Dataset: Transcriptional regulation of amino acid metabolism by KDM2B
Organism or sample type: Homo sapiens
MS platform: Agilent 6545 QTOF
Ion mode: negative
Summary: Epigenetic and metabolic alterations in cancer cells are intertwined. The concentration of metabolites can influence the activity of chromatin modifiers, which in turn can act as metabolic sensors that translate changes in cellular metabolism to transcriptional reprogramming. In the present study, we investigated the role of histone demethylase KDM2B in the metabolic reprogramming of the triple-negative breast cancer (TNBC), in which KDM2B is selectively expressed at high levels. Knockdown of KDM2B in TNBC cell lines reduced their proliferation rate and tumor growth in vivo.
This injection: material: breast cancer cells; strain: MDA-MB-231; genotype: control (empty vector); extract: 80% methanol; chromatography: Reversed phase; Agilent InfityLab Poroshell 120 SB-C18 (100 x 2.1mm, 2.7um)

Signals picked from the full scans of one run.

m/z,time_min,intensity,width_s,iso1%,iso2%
331.2132,14.33,4.8e4,5,-,-
201.1492,14.34,3.0e5,4,11,-
259.1916,14.34,5.0e4,5,-,-
301.2023,14.34,3.9e4,7,-,-
227.1648,14.35,8.3e4,6,18,-
481.0115,14.35,7.6e4,11,-,-
160.9756,14.35,5.2e4,23,-,-
365.0049,14.35,4.2e4,13,-,-
339.1633,14.36,1.3e5,10,-,-
351.0087,14.36,6.4e4,13,-,-
374.9883,14.36,5.0e4,8,-,-
315.0076,14.36,3.9e4,11,-,-
395.2445,14.37,1.1e5,4,30,-
463.0015,14.37,7.8e4,52,-,-
575.0153,14.37,6.8e4,11,-,-
647.0142,14.37,6.8e4,33,-,-
591.0284,14.37,6.1e4,24,-,-
287.0396,14.37,4.5e4,5,-,-
523.0010,14.38,1.5e5,97,-,-
565.0502,14.38,1.2e5,77,-,-
513.0182,14.38,9.9e4,24,16,-
559.0222,14.38,8.6e4,86,-,-
521.0046,14.38,8.3e4,56,-,-
451.0389,14.38,7.8e4,7,-,-
289.0733,14.38,7.4e4,45,-,-
595.0213,14.38,7.2e4,8,-,-
571.0408,14.38,6.1e4,15,-,-
442.9961,14.38,5.4e4,3,-,-
545.0420,14.39,9.2e4,18,22,-
102.9554,14.39,8.8e4,4,-,-
540.9914,14.39,7.2e4,8,-,-
675.0499,14.39,5.8e4,59,-,-
563.0333,14.40,1.0e5,82,-,-
497.0246,14.40,9.2e4,12,-,-
577.0122,14.40,7.4e4,19,-,-
381.0177,14.40,5.9e4,54,-,-
180.8988,14.40,4.5e4,7,-,-
573.0002,14.42,9.2e4,66,23,-
507.0073,14.42,6.2e4,6,-,-
357.2283,14.42,6.0e4,7,-,-
667.0218,14.42,3.7e4,37,-,-
633.0374,14.43,1.0e5,65,-,-
621.0394,14.43,5.1e4,73,-,-
370.9948,14.43,4.4e4,8,-,-
283.1916,14.44,8.1e4,8,-,-
635.0144,14.44,4.5e4,71,-,-
453.2868,14.45,2.7e5,5,28,-
390.2400,14.45,1.3e5,4,20,-
331.2490,14.45,4.7e4,5,-,-
639.0281,14.46,4.5e4,20,-,-
229.1810,14.46,1.0e5,4,16,-
495.0284,14.46,8.0e4,5,-,-
241.1446,14.46,6.1e4,8,-,-
394.9950,14.46,5.6e4,5,-,-
677.0245,14.46,3.9e4,6,-,-
311.2234,14.48,6.7e4,8,-,-
249.1498,14.48,9.1e4,3,-,-
213.1494,14.48,5.5e4,5,-,-
447.1347,14.51,1.2e5,6,22,-
617.0264,14.51,6.3e4,71,-,-
405.0170,14.52,1.0e5,71,-,-
643.0425,14.52,7.0e4,68,-,-
540.9915,14.52,6.9e4,4,-,-
591.0284,14.52,6.4e4,19,28,-
301.1215,14.52,5.0e4,6,-,-
384.9920,14.52,4.8e4,14,-,-
601.0304,14.53,1.6e5,68,-,-
629.0254,14.53,9.1e4,59,-,-
351.1818,14.53,8.6e4,4,22,-
430.9944,14.53,7.4e4,4,-,-
507.0260,14.53,7.2e4,6,-,-
360.9909,14.53,5.3e4,6,-,-
180.8988,14.53,5.0e4,4,-,-
671.0353,14.53,4.0e4,65,-,-
289.0871,14.54,2.4e5,3,-,-
587.0140,14.54,1.4e5,80,-,-
533.0058,14.54,9.8e4,5,-,-
329.1970,14.54,8.3e4,5,22,-
647.0555,14.54,8.3e4,10,-,-
607.0206,14.54,6.4e4,45,-,-
521.0241,14.54,6.3e4,6,-,-
394.2960,14.54,5.0e4,4,-,-
374.9888,14.54,4.6e4,31,-,-
376.9853,14.54,4.4e4,8,-,-
407.0777,14.55,1.9e5,4,25,-
583.0414,14.55,1.5e5,89,-,-
327.1641,14.55,1.5e5,16,-,-
567.0077,14.55,9.2e4,56,-,-
585.0185,14.55,7.6e4,91,27,-
293.1399,14.55,7.3e4,9,-,-
603.0080,14.55,5.6e4,30,-,-
229.1440,14.56,5.8e4,4,-,-
180.9879,14.56,5.0e4,6,-,-
397.0110,14.57,5.4e4,7,-,-
238.0717,14.57,5.0e4,5,-,-
411.0892,14.58,9.4e4,4,32,-
371.0538,14.58,8.0e4,4,-,-
455.0973,14.59,2.7e5,4,24,-
417.0589,14.59,2.5e5,4,20,-
301.2024,14.59,1.4e5,4,15,-
454.1002,14.59,1.4e5,4,-,-
535.0023,14.59,8.7e4,39,-,-
481.0112,14.59,7.4e4,47,-,-
609.0196,14.59,5.9e4,74,-,-
286.9965,14.59,3.8e4,9,-,-
475.0209,14.60,7.1e4,8,-,-
693.0391,14.60,6.9e4,53,28,-
575.0154,14.60,6.3e4,50,-,-
627.0489,14.60,5.5e4,9,-,-
365.0238,14.60,3.8e4,13,-,-
255.1964,14.61,8.1e4,5,-,-
565.0122,14.62,1.1e5,6,-,-
545.0057,14.62,7.0e4,5,-,-
334.9947,14.62,4.8e4,11,-,-
179.0136,14.63,1.9e5,125,-,-
581.0239,14.63,9.8e4,89,25,-
665.0440,14.63,8.3e4,67,-,-
315.1818,14.64,8.1e4,5,16,-
464.3031,14.64,7.9e4,3,36,-
411.0075,14.64,6.1e4,25,-,-
180.8988,14.64,5.4e4,14,-,-
371.0149,14.64,4.2e4,4,-,-
689.0249,14.64,3.6e4,23,-,-
533.0418,14.64,1.0e5,10,-,-
282.9816,14.64,6.8e4,4,-,-
681.0401,14.64,3.9e4,16,-,-
396.9912,14.65,5.0e4,15,-,-
370.9950,14.65,4.1e4,5,-,-
437.0230,14.66,9.4e4,41,-,-
661.0325,14.66,8.0e4,44,-,-
605.0043,14.67,8.4e4,85,-,-
497.0059,14.67,8.2e4,17,-,-
439.1193,14.67,5.6e4,3,28,-
513.0182,14.68,9.3e4,45,-,-
416.9980,14.68,7.8e4,20,-,-
545.0421,14.68,7.1e4,7,-,-
595.0426,14.68,6.9e4,38,31,-
541.0300,14.68,6.6e4,7,-,-
418.9953,14.68,5.5e4,5,-,-
333.0378,14.68,5.5e4,3,-,-
502.9951,14.69,7.7e4,9,-,-
432.9922,14.69,5.7e4,3,-,-
621.0368,14.69,5.3e4,3,-,-
729.0177,14.69,3.7e4,21,-,-
619.0212,14.69,1.4e5,80,-,-
637.0120,14.69,9.0e4,73,-,-
470.9887,14.69,6.0e4,4,-,-
617.0032,14.69,4.2e4,5,-,-
707.0539,14.69,3.9e4,65,-,-
699.0285,14.69,3.6e4,8,-,-
313.2392,14.70,1.2e5,16,-,-
455.0147,14.70,1.0e5,51,-,-
679.0213,14.70,6.7e4,50,-,-
647.0558,14.71,7.3e4,3,-,-
509.0053,14.71,6.9e4,53,-,-
423.2400,14.71,5.9e4,4,33,-
287.2233,14.72,1.1e5,6,20,-
577.0125,14.72,6.6e4,35,-,-
397.1088,14.72,6.4e4,4,35,-
475.0013,14.72,5.9e4,7,-,-
353.1359,14.72,4.9e4,4,-,-
160.9754,14.73,4.5e4,14,-,-
623.0359,14.73,4.2e4,19,-,-
371.0148,14.74,5.3e4,22,-,-
241.1811,14.74,4.9e4,5,-,-
342.1827,14.74,3.8e4,10,-,-
293.0455,14.74,3.8e4,6,-,-
499.0023,14.75,5.9e4,3,-,-
341.1792,14.76,1.7e5,9,-,-
543.0082,14.76,6.0e4,6,-,-
591.0093,14.76,4.1e4,5,-,-
476.9985,14.77,4.8e4,3,-,-
370.9950,14.78,3.8e4,4,-,-
533.0416,14.79,7.5e4,4,-,-
477.0180,14.79,6.3e4,20,22,-
521.0241,14.79,5.8e4,4,-,-
300.9918,14.79,4.2e4,4,-,-
647.0137,14.80,6.4e4,16,-,-
335.0728,14.80,6.1e4,13,-,-
283.1916,14.81,1.4e5,5,19,-
540.9924,14.81,7.4e4,4,-,-
329.1971,14.81,5.9e4,7,-,-
621.0372,14.81,3.9e4,6,-,-
464.9990,14.82,6.2e4,12,-,-
357.2282,14.83,2.3e5,8,21,-
393.0169,14.83,3.9e4,6,-,-
743.0356,14.84,3.7e4,42,-,-
285.2071,14.85,1.2e5,8,17,-
539.0155,14.85,6.6e4,20,-,-
201.1491,14.85,5.9e4,5,-,-
599.0154,14.86,8.9e4,68,-,-
615.0482,14.86,8.6e4,26,-,-
507.0070,14.86,6.8e4,44,-,-
715.0411,14.86,6.0e4,56,-,-
655.0001,14.86,5.0e4,61,-,-
725.0441,14.86,4.5e4,12,-,-
609.0351,14.86,3.8e4,4,-,-
561.0175,14.86,7.2e4,8,-,-
697.0496,14.86,6.4e4,67,-,-
711.0276,14.86,6.2e4,55,-,-
541.0120,14.86,5.8e4,18,-,-
657.0603,14.86,4.8e4,61,-,-
677.0457,14.86,4.7e4,25,-,-
729.0195,14.86,4.4e4,10,-,-
683.0330,14.87,8.6e4,51,-,-
502.9952,14.87,6.8e4,15,17,-
603.0076,14.87,5.2e4,23,-,-
593.0254,14.87,5.2e4,5,-,-
645.0389,14.87,5.1e4,29,-,-
180.9880,14.87,4.7e4,5,-,-
394.9951,14.87,3.8e4,6,-,-
287.1218,14.88,2.4e5,6,-,-
103.0230,14.88,8.9e4,8,-,-
433.0107,14.88,6.9e4,11,-,-
497.0244,14.88,6.6e4,4,-,-
499.0015,14.88,6.0e4,7,-,-
343.2130,14.88,5.7e4,8,-,-
591.0280,14.88,5.3e4,24,-,-
384.9921,14.88,4.6e4,8,-,-
613.0317,14.89,6.7e4,61,-,-
351.0480,14.89,4.6e4,4,-,-
651.0290,14.90,1.0e5,63,-,-
533.0046,14.90,6.8e4,5,-,-
418.9958,14.90,5.2e4,9,-,-
627.0489,14.90,4.8e4,10,-,-
673.0315,14.90,4.2e4,17,-,-
511.1404,14.90,3.8e4,5,-,-
687.0053,14.91,4.2e4,62,-,-
649.0327,14.91,3.8e4,6,-,-
300.9916,14.91,3.7e4,3,-,-
543.0079,14.92,5.8e4,7,-,-
659.0546,14.92,4.1e4,9,-,-
315.2543,14.92,3.7e4,7,-,-
180.8988,14.93,5.2e4,13,-,-
333.0779,14.95,1.1e5,6,-,-
511.0017,14.95,5.8e4,4,-,-
393.0979,14.96,9.3e4,4,26,-
545.0057,14.96,6.3e4,4,-,-
194.0295,14.96,5.6e4,173,-,-
419.0323,14.96,5.0e4,8,-,-
621.0390,14.96,3.7e4,5,-,-
593.0258,14.98,4.7e4,13,-,-
188.9323,14.98,4.1e4,3,-,-
377.2577,14.99,5.6e4,5,-,-
395.0137,14.99,3.8e4,10,-,-
565.0120,15.00,7.9e4,15,-,-
215.0416,15.00,7.2e4,258,-,-
631.0216,15.00,6.0e4,82,-,-
499.0203,15.00,5.6e4,5,-,-
543.0270,15.00,5.4e4,3,-,-
545.0238,15.01,5.3e4,11,-,-
729.0544,15.01,4.8e4,3,-,-
701.0224,15.02,6.6e4,58,-,-
351.0090,15.02,5.7e4,28,-,-
733.0296,15.02,5.5e4,45,-,-
465.0181,15.02,5.3e4,6,-,-
757.0502,15.02,3.7e4,33,-,-
249.1529,15.03,6.7e4,15,-,-
396.9913,15.03,4.1e4,21,-,-
673.0325,15.03,3.7e4,2,-,-
161.0444,15.04,4.8e4,15,-,-
285.1260,15.05,2.2e5,6,17,-
287.2233,15.05,9.5e4,6,17,-
241.1811,15.05,5.1e4,6,-,-
311.2234,15.06,8.8e4,10,-,-
539.0150,15.07,4.9e4,7,-,-
103.0230,15.08,8.8e4,38,-,-
500.9995,15.08,5.1e4,9,-,-
679.0607,15.08,4.8e4,3,-,-
761.0249,15.08,3.6e4,28,-,-
129.0546,15.09,5.6e4,6,-,-
353.1798,15.09,4.2e4,10,-,-
341.1792,15.10,9.2e4,19,24,-
501.0367,15.10,5.0e4,4,-,-
747.0465,15.10,4.4e4,11,-,-
345.1685,15.12,8.9e4,4,-,-
669.0164,15.12,7.6e4,62,-,-
471.0080,15.12,4.6e4,28,-,-
584.9987,15.12,4.2e4,4,-,-
478.9960,15.12,4.0e4,5,-,-
639.0275,15.12,3.8e4,22,-,-
285.2071,15.13,1.4e5,4,-,-
663.0296,15.13,5.2e4,56,-,-
621.0370,15.13,3.9e4,6,-,-
215.1649,15.14,3.4e5,4,17,-
483.1088,15.14,8.9e4,5,-,-
489.0167,15.14,4.7e4,4,-,-
729.0196,15.15,4.6e4,23,-,-
160.9754,15.15,4.5e4,12,-,-
622.9944,15.15,4.0e4,32,-,-
445.0107,15.15,3.8e4,5,-,-
343.2130,15.16,2.5e5,5,20,-
243.1963,15.16,2.4e5,4,13,-
543.0270,15.16,5.4e4,6,-,-
433.0113,15.16,5.2e4,84,-,-
563.0143,15.16,5.0e4,5,-,-
595.0207,15.16,4.5e4,5,-,-
593.0428,15.16,3.9e4,4,-,-
311.1322,15.17,1.1e5,5,21,-
547.0025,15.17,5.8e4,13,-,-
284.2230,15.17,4.2e4,4,-,-
615.0072,15.18,5.6e4,11,-,-
419.0323,15.18,5.0e4,20,-,-
603.0074,15.18,4.3e4,7,-,-
287.0395,15.18,4.2e4,3,-,-
403.0019,15.18,3.8e4,16,-,-
539.1130,15.19,1.1e5,5,34,-
381.1071,15.19,7.2e4,4,27,-
499.0024,15.19,5.6e4,36,-,-
647.0129,15.19,5.5e4,9,-,-
625.0312,15.19,4.5e4,9,-,-
477.0173,15.19,4.5e4,4,-,-
397.0108,15.19,4.3e4,5,-,-
681.0172,15.19,4.1e4,43,-,-
447.0855,15.20,2.7e5,4,30,-
493.0913,15.20,2.6e5,5,33,-
461.0797,15.20,2.4e5,4,30,33
538.1172,15.20,9.6e4,4,-,-
469.1105,15.20,8.5e4,2,34,-
561.0175,15.20,6.8e4,28,25,-
638.1583,15.20,6.7e4,3,75,-
525.0301,15.20,6.2e4,2,-,-
553.1297,15.20,5.7e4,5,-,-
545.0058,15.20,5.5e4,9,-,-
851.2130,15.20,5.5e4,3,83,-
351.1850,15.20,5.2e4,14,-,-
552.1335,15.20,5.2e4,4,-,-
761.0249,15.20,4.1e4,27,-,-
497.0056,15.21,4.8e4,7,-,-
331.2489,15.21,3.6e4,14,-,-
502.9952,15.22,5.1e4,3,-,-
475.0208,15.23,5.4e4,12,-,-
571.0211,15.23,5.3e4,14,-,-
180.9880,15.23,4.7e4,8,-,-
627.0267,15.23,4.6e4,8,-,-
695.0344,15.23,4.3e4,17,-,-
315.2540,15.24,1.2e5,11,-,-
543.0081,15.24,6.5e4,24,-,-
579.0283,15.24,5.9e4,8,-,-
533.0042,15.24,5.9e4,9,-,-
617.0040,15.24,4.7e4,36,-,-
192.9283,15.24,4.6e4,5,-,-
591.0083,15.24,4.0e4,5,-,-
434.9900,15.24,3.9e4,12,-,-
445.0117,15.24,3.9e4,26,-,-
589.0118,15.25,4.6e4,12,-,-
611.0341,15.25,4.4e4,6,-,-
498.2907,15.26,1.6e5,4,32,-
311.2233,15.26,1.2e5,6,21,-
565.0121,15.26,5.5e4,17,-,-
615.0482,15.26,5.1e4,5,-,-
227.1647,15.27,6.0e4,4,-,-
547.0207,15.27,5.4e4,14,-,-
497.0246,15.27,4.8e4,16,-,-
617.0257,15.27,4.8e4,8,-,-
525.0177,15.27,4.3e4,29,-,-
301.0122,15.27,4.3e4,39,-,-
478.9960,15.27,4.1e4,9,-,-
376.2343,15.27,3.6e4,3,-,-
283.1916,15.28,1.2e5,5,20,-
340.1875,15.28,9.7e4,3,-,-
339.2002,15.28,7.4e4,36,-,-
278.0513,15.28,5.9e4,61,-,-
351.0089,15.28,5.5e4,13,-,-
779.0518,15.28,3.8e4,44,-,-
269.1311,15.29,2.4e5,9,18,-
463.0225,15.29,5.1e4,64,-,-
241.1809,15.29,4.8e4,5,-,-
243.1602,15.29,4.6e4,4,-,-
418.9957,15.29,4.1e4,13,-,-
238.0370,15.29,3.8e4,81,-,-
615.0084,15.30,5.0e4,4,-,-
415.0206,15.30,4.3e4,15,-,-
115.0387,15.31,4.2e4,84,-,-
247.1702,15.33,6.0e4,4,-,-
543.0276,15.33,3.8e4,7,-,-
539.0150,15.34,3.8e4,8,-,-
327.2175,15.35,6.4e4,6,-,-
353.0045,15.35,4.1e4,37,-,-
557.0247,15.36,3.9e4,4,-,-
385.0111,15.36,3.8e4,26,-,-
591.0275,15.36,3.7e4,5,-,-
793.0309,15.36,3.7e4,29,-,-
661.0334,15.36,3.8e4,10,-,-
409.1090,15.38,8.2e4,5,42,-
475.0013,15.38,4.1e4,14,-,-
499.0216,15.38,4.0e4,5,-,-
775.0412,15.38,3.8e4,53,-,-
719.0130,15.39,4.8e4,20,-,-
589.0320,15.39,4.1e4,4,-,-
160.9755,15.40,4.3e4,23,-,-
613.0095,15.40,3.9e4,5,-,-
255.1965,15.41,6.7e4,3,-,-
509.0052,15.41,3.7e4,3,-,-
129.0545,15.42,5.4e4,7,-,-
475.0208,15.42,4.3e4,8,-,-
585.0185,15.42,3.9e4,9,-,-
461.0052,15.43,4.2e4,29,-,-
679.0599,15.43,4.0e4,6,-,-
371.0150,15.43,3.9e4,40,-,-
